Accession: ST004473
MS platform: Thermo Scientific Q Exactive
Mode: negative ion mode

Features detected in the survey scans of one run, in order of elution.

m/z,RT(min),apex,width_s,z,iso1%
91.022,2.45,1.3e6,5,-,-
151.076,2.45,7.5e5,6,-,-
183.139,2.45,7.0e5,5,-,-
343.169,2.45,5.3e5,2,-,-
371.317,2.45,4.5e5,2,-,-
231.124,2.46,1.5e6,4,-,-
257.203,2.46,7.4e5,4,-,-
411.203,2.46,6.5e5,6,-,-
337.202,2.46,4.5e5,2,-,-
285.244,2.46,1.1e6,4,-,-
155.108,2.46,8.0e5,5,-,-
203.056,2.46,6.9e5,3,-,-
213.041,2.46,6.4e5,5,-,-
263.130,2.46,6.3e5,6,-,-
481.317,2.46,5.9e5,3,-,-
138.020,2.47,2.0e6,4,-,-
315.075,2.47,1.6e6,5,-,-
283.415,2.47,1.2e6,3,-,-
613.506,2.47,1.0e6,3,-,-
297.048,2.47,9.6e5,10,-,-
417.061,2.47,8.9e5,1,-,-
386.300,2.47,5.6e5,5,-,-
399.275,2.48,1.9e6,12,-,-
343.150,2.48,1.2e6,6,-,-
483.333,2.48,9.5e5,9,-,-
497.385,2.48,9.3e5,7,-,-
126.905,2.48,8.9e5,5,-,-
255.361,2.48,7.9e5,4,-,-
85.029,2.48,7.4e5,9,-,-
140.919,2.48,6.8e5,2,-,-
208.062,2.48,5.9e5,3,-,-
213.113,2.48,5.9e5,6,-,-
373.046,2.48,5.4e5,2,-,-
335.223,2.48,1.3e6,8,-,-
439.270,2.48,1.1e6,9,-,-
191.155,2.48,9.6e5,5,-,-
221.155,2.48,8.6e5,6,-,-
371.066,2.48,5.6e5,2,-,-
209.155,2.49,1.9e6,4,-,-
353.233,2.49,1.3e6,13,-,-
642.576,2.49,8.6e5,4,-,-
539.395,2.49,8.2e5,5,-,-
443.338,2.49,7.0e5,4,-,-
365.197,2.49,6.8e5,5,-,-
383.317,2.49,1.9e6,5,-,-
414.295,2.49,1.6e6,8,-,-
353.198,2.49,1.3e6,15,-,-
441.323,2.49,1.2e6,15,-,-
471.333,2.49,1.1e6,5,-,-
541.374,2.49,6.8e5,2,-,-
479.374,2.50,1.7e6,7,-,-
333.091,2.50,1.2e6,4,-,-
411.275,2.50,1.2e6,10,-,-
513.343,2.50,7.8e5,5,-,-
339.109,2.50,7.6e5,2,-,-
467.301,2.50,6.8e5,12,-,-
385.260,2.50,1.8e6,14,-,-
184.147,2.50,1.8e6,6,-,-
215.056,2.50,1.6e6,17,-,-
416.998,2.50,1.4e6,7,-,-
469.317,2.50,1.4e6,8,-,-
469.245,2.50,1.3e6,15,-,-
381.229,2.50,1.2e6,15,-,-
323.186,2.50,1.0e6,9,-,-
511.255,2.50,9.7e5,7,-,-
511.364,2.50,7.1e5,6,-,-
169.123,2.50,7.1e5,6,-,-
483.260,2.50,6.9e5,4,-,-
349.168,2.50,6.8e5,3,-,-
441.286,2.51,1.9e6,10,-,-
404.311,2.51,1.8e6,7,-,-
397.260,2.51,1.7e6,15,-,-
372.248,2.51,1.6e6,4,-,-
425.254,2.51,1.2e6,12,-,-
427.307,2.51,1.2e6,16,-,-
510.253,2.51,1.2e6,5,-,-
531.275,2.51,1.1e6,5,-,-
715.609,2.51,1.1e6,4,-,-
515.432,2.51,9.4e5,4,-,-
487.401,2.51,1.9e6,4,-,-
315.218,2.51,1.2e6,8,-,-
309.207,2.51,8.8e5,9,-,-
585.510,2.52,1.9e6,8,-,-
249.027,2.52,1.5e6,10,-,-
411.240,2.52,1.4e6,17,-,-
101.061,2.52,1.1e6,23,-,-
453.213,2.52,9.6e5,3,-,-
215.129,2.52,6.5e5,2,-,-
413.255,2.52,1.9e6,12,-,-
509.289,2.52,1.9e6,4,-,-
415.307,2.52,1.9e6,5,-,-
369.228,2.52,1.9e6,11,-,-
471.297,2.52,1.4e6,10,-,-
246.992,2.52,1.4e6,7,-,-
469.280,2.52,1.3e6,9,-,-
283.419,2.52,1.3e6,2,-,-
519.281,2.52,1.0e6,7,-,-
457.318,2.52,1.0e6,7,-,-
353.125,2.52,9.9e5,12,-,-
443.302,2.52,9.5e5,5,-,-
159.103,2.52,9.3e5,8,-,-
501.307,2.52,8.7e5,9,-,-
297.153,2.52,8.5e5,2,-,-
85.029,2.52,6.9e5,1,-,-
375.250,2.53,1.9e6,5,-,-
427.271,2.53,1.9e6,10,-,-
471.223,2.53,1.7e6,14,-,-
429.286,2.53,1.6e6,10,-,-
437.290,2.53,1.5e6,5,-,-
455.266,2.53,1.5e6,13,-,-
483.296,2.53,1.2e6,7,-,-
688.582,2.53,1.2e6,3,-,-
499.327,2.53,1.0e6,6,-,-
224.028,2.53,9.2e5,5,-,-
365.118,2.53,8.9e5,4,-,-
367.177,2.53,1.4e6,13,-,-
425.219,2.53,1.2e6,12,-,-
455.302,2.53,1.2e6,12,-,-
395.208,2.53,9.9e5,12,-,-
441.176,2.53,9.7e5,12,-,-
532.368,2.53,9.0e5,4,-,-
611.526,2.53,7.8e5,6,-,-
336.160,2.54,1.9e6,5,-,-
498.290,2.54,1.7e6,4,-,-
405.178,2.54,1.5e6,12,-,-
417.645,2.54,1.3e6,7,-,-
283.111,2.54,1.2e6,1,-,-
477.235,2.54,1.6e6,11,-,-
487.219,2.54,1.5e6,13,-,-
415.271,2.54,1.4e6,11,-,-
557.442,2.54,1.3e6,3,-,-
695.565,2.54,1.3e6,4,-,-
485.312,2.54,1.2e6,7,-,-
418.054,2.54,1.0e6,2,-,-
497.312,2.54,1.0e6,8,-,-
314.206,2.54,9.5e5,5,-,-
341.125,2.55,1.8e6,25,-,-
667.533,2.55,1.5e6,4,-,-
367.212,2.55,1.4e6,16,-,-
245.067,2.55,1.4e6,16,-,-
571.458,2.55,1.4e6,3,-,-
372.174,2.55,1.3e6,10,-,-
189.004,2.55,1.3e6,6,-,-
513.307,2.55,1.1e6,10,-,-
483.224,2.55,1.1e6,14,-,-
411.166,2.55,1.0e6,14,-,-
515.250,2.55,9.9e5,5,-,-
497.239,2.55,7.4e5,4,-,-
351.182,2.55,6.9e5,3,-,-
441.213,2.55,1.6e6,12,-,-
374.264,2.55,1.4e6,5,-,-
215.129,2.55,1.1e6,11,-,-
359.245,2.55,1.1e6,11,-,-
267.160,2.55,1.0e6,14,-,-
402.222,2.55,1.0e6,10,-,-
429.195,2.55,8.6e5,4,-,-
409.224,2.55,8.6e5,4,-,-
395.171,2.55,8.5e5,14,-,-
349.203,2.55,8.4e5,2,-,-
250.019,2.55,8.1e5,2,-,-
455.230,2.56,1.5e6,13,-,-
485.276,2.56,1.5e6,10,-,-
501.270,2.56,1.3e6,14,-,-
497.277,2.56,1.2e6,9,-,-
425.182,2.56,1.1e6,12,-,-
517.266,2.56,1.1e6,14,-,-
387.275,2.56,1.0e6,9,-,-
289.093,2.56,9.9e5,13,-,-
445.281,2.56,9.4e5,8,-,-
471.260,2.56,1.9e6,12,-,-
315.254,2.56,1.8e6,8,-,-
337.167,2.56,1.7e6,11,-,-
191.108,2.56,1.5e6,10,-,-
475.219,2.56,1.5e6,13,-,-
401.255,2.56,1.3e6,13,-,-
344.180,2.56,1.2e6,12,-,-
277.108,2.56,1.0e6,6,-,-
487.291,2.56,1.0e6,9,-,-
473.384,2.56,9.9e5,3,-,-
503.286,2.56,9.7e5,12,-,-
337.129,2.56,9.5e5,12,-,-
313.094,2.56,9.5e5,12,-,-
427.161,2.56,9.0e5,8,-,-
87.045,2.56,8.7e5,3,-,-
545.261,2.56,8.3e5,5,-,-
499.218,2.56,7.9e5,4,-,-
669.164,2.56,7.1e5,5,-,-
427.233,2.57,1.9e6,14,-,-
499.292,2.57,1.5e6,9,-,-
243.197,2.57,1.5e6,4,-,-
367.140,2.57,1.1e6,14,-,-
400.205,2.57,1.0e6,9,-,-
485.203,2.57,8.1e5,3,-,-
443.265,2.57,2.0e6,12,-,-
489.235,2.57,1.5e6,14,-,-
469.208,2.57,1.3e6,10,-,-
225.150,2.57,1.1e6,13,-,-
357.119,2.57,9.7e5,2,-,-
283.417,2.57,8.9e5,2,-,-
193.087,2.57,8.7e5,9,-,-
